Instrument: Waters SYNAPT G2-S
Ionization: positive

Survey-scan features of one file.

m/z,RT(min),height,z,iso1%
158.953,0.40,5.8e2,-,-
241.870,0.82,5.9e2,-,-
280.082,0.83,5.5e2,-,-
156.954,0.88,6.0e2,-,-
136.966,1.04,5.2e2,-,-
195.901,1.20,1.0e3,-,-
280.082,1.21,7.3e2,-,-
191.930,1.24,6.5e2,-,-
141.976,1.24,5.3e2,-,-
102.008,1.29,5.3e2,-,-
156.954,1.31,7.3e2,-,-
241.871,1.50,5.5e2,-,-
84.955,1.54,8.9e2,-,-
193.919,1.57,5.8e2,-,-
89.936,1.59,5.5e2,-,-
98.957,1.77,7.1e2,-,-
280.082,1.80,5.2e2,-,-
89.935,2.22,6.2e2,-,-
280.080,2.75,6.0e2,-,-
191.930,2.85,6.6e2,-,-
89.935,3.06,5.7e2,-,-
280.082,3.42,5.4e2,-,-
156.953,3.46,6.4e2,-,-
98.956,3.52,6.8e2,-,-
193.919,3.67,6.1e2,-,-
194.108,3.90,6.6e2,-,-
130.959,3.99,7.7e2,-,-
84.955,4.13,9.2e2,-,-
280.084,4.19,5.7e2,-,-
230.877,4.24,5.4e2,-,-
173.069,4.31,7.2e2,-,-
158.952,4.33,6.0e2,-,-
280.081,4.45,6.8e2,-,-
139.981,4.51,6.0e2,-,-
137.980,4.52,8.7e2,-,-
173.070,4.52,7.0e2,-,-
194.106,4.54,6.2e2,-,-
156.954,4.70,5.3e2,-,-
158.952,4.82,5.6e2,-,-
137.980,4.83,1.0e3,1,15
